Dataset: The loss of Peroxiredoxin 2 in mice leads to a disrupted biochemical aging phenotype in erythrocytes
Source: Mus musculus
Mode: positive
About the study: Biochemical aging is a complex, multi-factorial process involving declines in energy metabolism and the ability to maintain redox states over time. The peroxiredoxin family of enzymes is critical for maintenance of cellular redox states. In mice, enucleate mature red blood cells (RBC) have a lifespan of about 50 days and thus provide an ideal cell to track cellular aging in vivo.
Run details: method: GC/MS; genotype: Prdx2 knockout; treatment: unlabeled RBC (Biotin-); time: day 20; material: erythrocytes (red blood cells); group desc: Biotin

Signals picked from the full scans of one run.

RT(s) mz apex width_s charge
883 108.2 1.5e6 2 -
883 70.2 1.4e6 2 -
883 175.2 1.4e6 2 -
883 201.2 1.3e6 1 -
883 155.1 1.3e6 1 -
883 116.2 1.1e6 1 -
883 162.2 1.1e6 2 -
883 72.2 1.1e6 3 -
883 185.2 1.1e6 1 -
883 115.1 1.0e6 1 -
883 80.1 9.5e5 2 -
883 259.4 9.5e5 1 -
883 174.2 9.3e5 1 -
883 187.2 9.2e5 1 -
883 246.3 8.8e5 2 -
883 142.1 8.6e5 1 -
883 197.2 8.6e5 1 -
883 245.2 8.0e5 2 -
883 172.2 7.8e5 2 -
883 68.1 7.3e5 2 -
883 103.1 6.8e5 1 -
883 181.2 6.7e5 2 -
883 101.1 6.6e5 1 -
883 273.3 6.5e5 1 -
883 179.2 6.4e5 2 -
883 352.4 6.3e5 1 -
883 156.2 6.2e5 1 -
883 216.2 6.2e5 1 -
883 169.2 6.0e5 1 -
883 195.1 6.0e5 1 -
883 241.2 5.9e5 1 1
883 141.2 5.6e5 2 -
883 231.2 5.1e5 1 -
883 283.3 4.8e5 1 1
883 190.2 4.8e5 2 -
883 170.2 4.7e5 1 -
883 313.3 4.5e5 1 -
883 183.2 4.4e5 1 -
883 89.1 4.4e5 1 -
883 182.1 4.3e5 1 -
883 53.1 4.1e5 1 -
883 302.3 3.9e5 2 -
901 206.3 3.8e5 5 -
905 206.7 7.6e5 2 -
910 72.4 3.9e5 1 -
923 206.3 4.2e5 9 -
929 72.5 4.3e5 2 -
953 206.4 4.5e5 4 -
953 311.3 4.6e5 4 -
954 206.5 3.8e5 2 -
963 206.3 4.6e5 3 -
966 206.4 3.9e5 3 -
983 311.3 1.1e6 2 1
991 206.6 6.8e5 1 -
1005 206.2 4.1e5 3 -
1032 206.3 4.2e5 2 -
1038 147.1 5.0e5 38 -
1059 206.5 7.5e5 2 -
1065 340.8 3.8e5 2 -
1080 146.8 4.4e5 2 -
